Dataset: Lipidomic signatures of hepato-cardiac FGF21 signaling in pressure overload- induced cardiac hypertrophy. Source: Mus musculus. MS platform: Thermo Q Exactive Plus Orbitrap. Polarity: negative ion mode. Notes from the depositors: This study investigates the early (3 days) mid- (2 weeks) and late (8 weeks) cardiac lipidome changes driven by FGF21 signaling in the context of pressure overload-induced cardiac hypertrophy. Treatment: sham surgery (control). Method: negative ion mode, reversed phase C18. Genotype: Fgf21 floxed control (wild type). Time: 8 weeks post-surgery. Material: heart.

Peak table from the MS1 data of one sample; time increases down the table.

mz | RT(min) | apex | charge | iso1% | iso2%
202.8573 | 0.13 | 9.9e4 | - | - | -
176.8580 | 0.14 | 5.9e4 | - | - | -
161.8928 | 0.19 | 3.5e5 | - | - | -
161.8928 | 0.26 | 3.3e5 | - | - | -
176.8583 | 0.28 | 7.0e4 | - | - | -
158.0810 | 0.31 | 2.2e5 | - | - | -
176.8582 | 0.37 | 6.2e4 | - | - | -
218.8772 | 0.38 | 1.5e5 | - | - | -
210.8479 | 0.38 | 8.0e4 | - | - | -
184.8887 | 0.40 | 3.9e5 | - | - | -
161.8928 | 0.41 | 3.3e5 | - | - | -
330.8576 | 0.45 | 2.9e5 | - | - | -
178.8555 | 0.52 | 4.0e5 | - | - | -
152.8853 | 0.52 | 3.0e5 | - | - | -
218.8242 | 0.52 | 2.9e5 | - | - | -
168.8350 | 0.52 | 2.6e5 | - | - | -
210.8455 | 0.52 | 2.3e5 | - | - | -
151.8884 | 0.52 | 1.3e5 | - | - | -
238.9316 | 0.55 | 2.6e5 | - | - | -
192.9279 | 0.55 | 1.7e5 | - | - | -
531.0122 | 0.55 | 1.5e5 | - | - | -
221.9858 | 0.55 | 9.8e4 | - | - | -
243.0773 | 0.55 | 9.1e4 | - | - | -
207.0100 | 0.58 | 1.9e5 | - | - | -
248.9992 | 0.58 | 6.5e4 | - | - | -
219.8779 | 0.62 | 3.8e5 | - | - | -
187.0965 | 0.62 | 3.7e5 | - | - | -
163.8864 | 0.62 | 3.1e5 | - | - | -
184.8629 | 0.62 | 2.9e5 | - | - | -
171.0651 | 0.62 | 2.9e5 | - | - | -
176.8865 | 0.62 | 1.6e5 | - | - | -
173.0808 | 0.62 | 1.6e5 | - | - | -
228.8532 | 0.62 | 1.5e5 | - | - | -
244.9037 | 0.62 | 1.2e5 | - | - | -
201.1124 | 0.62 | 7.4e4 | - | - | -
186.9865 | 0.62 | 6.9e4 | - | - | -
174.8869 | 0.62 | 6.2e4 | - | - | -
307.9074 | 0.65 | 3.6e5 | - | - | -
157.8840 | 0.65 | 3.4e5 | - | - | -
223.1083 | 0.65 | 3.4e5 | - | - | -
